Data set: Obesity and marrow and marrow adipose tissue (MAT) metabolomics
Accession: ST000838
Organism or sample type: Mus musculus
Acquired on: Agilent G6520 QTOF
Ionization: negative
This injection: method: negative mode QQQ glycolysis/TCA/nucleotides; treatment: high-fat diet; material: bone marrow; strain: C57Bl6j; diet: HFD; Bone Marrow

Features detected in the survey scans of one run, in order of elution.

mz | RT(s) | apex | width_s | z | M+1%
256.236 | 20 | 1.9e3 | 10 | - | -
585.343 | 37 | 2.3e3 | 9 | 1 | 54
621.321 | 37 | 1.6e3 | 9 | 1 | 40
345.091 | 47 | 1.5e3 | 71 | 1 | 19
274.053 | 51 | 1.4e3 | 52 | - | -
261.056 | 63 | 1.3e3 | 50 | - | -
585.339 | 65 | 1.5e3 | 10 | - | -
585.344 | 76 | 2.7e3 | 9 | 1 | 44
176.045 | 76 | 1.3e3 | 76 | - | -
621.320 | 77 | 2.4e3 | 9 | 1 | 37
168.989 | 89 | 1.8e3 | 18 | - | -
682.588 | 89 | 1.5e3 | 6 | 1 | 43
671.271 | 90 | 3.4e3 | 7 | 1 | 40
570.465 | 90 | 2.9e3 | 6 | 1 | 32
600.510 | 90 | 1.8e3 | 6 | 1 | 34
680.578 | 90 | 1.3e3 | 4 | 1 | 60
598.502 | 90 | 1.2e3 | 5 | - | -
536.506 | 91 | 2.9e3 | 6 | 1 | 38
223.028 | 91 | 1.3e3 | 9 | - | -
695.314 | 92 | 3.9e3 | 7 | 1 | 34
596.526 | 92 | 1.4e3 | 6 | 1 | 51
415.305 | 93 | 1.9e3 | 6 | - | -
413.287 | 93 | 1.5e3 | 5 | - | -
828.583 | 94 | 4.5e3 | 10 | 1 | 60
868.595 | 94 | 3.4e3 | 9 | - | -
866.582 | 94 | 3.3e3 | 12 | 1 | 55
846.575 | 94 | 2.3e3 | 11 | - | -
721.484 | 94 | 1.7e3 | 9 | 1 | 58
870.592 | 94 | 1.6e3 | 9 | 1 | 42
841.571 | 95 | 5.2e3 | 10 | - | -
780.561 | 95 | 5.0e3 | 9 | 1 | 42
778.562 | 95 | 3.6e3 | 10 | 1 | 57
864.572 | 95 | 3.4e3 | 9 | 1 | 55
852.609 | 95 | 2.5e3 | 7 | - | -
854.608 | 95 | 1.6e3 | 7 | 1 | 61
723.496 | 95 | 1.3e3 | 8 | - | -
802.570 | 96 | 4.9e3 | 10 | 1 | 45
820.565 | 96 | 4.7e3 | 10 | 1 | 42
804.580 | 96 | 4.5e3 | 7 | 1 | 48
819.563 | 96 | 4.4e3 | 7 | - | -
790.549 | 96 | 3.3e3 | 10 | - | -
796.548 | 96 | 2.8e3 | 11 | 1 | 33
699.498 | 96 | 2.0e3 | 7 | 1 | 47
756.551 | 96 | 1.7e3 | 9 | - | -
695.464 | 96 | 1.5e3 | 10 | 1 | 59
788.538 | 96 | 1.3e3 | 12 | 1 | 42
697.483 | 97 | 1.9e3 | 8 | 1 | 67
814.544 | 97 | 1.8e3 | 10 | - | -
742.541 | 98 | 1.4e3 | 9 | - | -
584.357 | 99 | 2.2e3 | 12 | - | -
435.253 | 99 | 1.9e3 | 5 | - | -
764.531 | 99 | 1.3e3 | 6 | - | -
578.321 | 100 | 3.6e3 | 8 | - | -
604.329 | 100 | 1.4e3 | 8 | - | -
581.348 | 100 | 1.4e3 | 7 | - | -
249.035 | 101 | 4.0e3 | 11 | - | -
345.092 | 101 | 2.0e3 | 8 | - | -
480.314 | 101 | 1.7e3 | 5 | - | -
199.805 | 101 | 1.3e3 | 8 | - | -
172.958 | 102 | 4.4e3 | 9 | - | -
274.053 | 102 | 1.9e3 | 9 | - | -
339.035 | 102 | 1.7e3 | 6 | - | -
130.088 | 102 | 1.3e3 | 12 | - | -
208.935 | 103 | 4.8e3 | 9 | - | -
286.913 | 103 | 4.6e3 | 7 | - | -
325.021 | 103 | 3.1e3 | 7 | - | -
288.910 | 103 | 2.2e3 | 7 | - | -
210.933 | 103 | 2.1e3 | 8 | - | -
470.256 | 103 | 1.6e3 | 16 | - | -
306.078 | 103 | 1.6e3 | 18 | - | -
327.017 | 103 | 1.6e3 | 6 | - | -
154.947 | 103 | 1.5e3 | 10 | - | -
488.282 | 103 | 1.5e3 | 23 | - | -
233.925 | 103 | 1.4e3 | 4 | - | -
433.279 | 103 | 1.4e3 | 8 | - | -
461.271 | 104 | 3.4e3 | 13 | 1 | 36
197.808 | 104 | 2.2e3 | 8 | - | -
141.017 | 104 | 1.4e3 | 14 | - | -
195.810 | 104 | 1.4e3 | 12 | - | -
306.075 | 104 | 1.3e3 | 14 | - | -
486.253 | 104 | 1.2e3 | 7 | - | -
501.264 | 105 | 1.5e3 | 11 | - | -
457.226 | 105 | 1.2e3 | 8 | - | -
503.279 | 106 | 2.4e3 | 24 | - | -
529.287 | 106 | 2.2e3 | 29 | - | -
467.206 | 106 | 1.7e3 | 9 | - | -
539.261 | 106 | 1.4e3 | 6 | - | -
569.283 | 106 | 1.3e3 | 15 | - | -
513.270 | 107 | 1.8e3 | 6 | - | -
518.318 | 107 | 1.7e3 | 31 | - | -
439.205 | 107 | 1.6e3 | 7 | - | -
525.254 | 107 | 1.5e3 | 10 | - | -
425.189 | 107 | 1.4e3 | 7 | - | -
497.242 | 107 | 1.4e3 | 9 | 1 | 49
532.304 | 108 | 5.4e3 | 33 | 1 | 36
516.322 | 108 | 4.0e3 | 29 | - | -
540.367 | 108 | 3.9e3 | 20 | - | -
559.334 | 108 | 3.1e3 | 15 | - | -
560.334 | 108 | 2.8e3 | 23 | - | -
517.305 | 108 | 1.8e3 | 10 | - | -
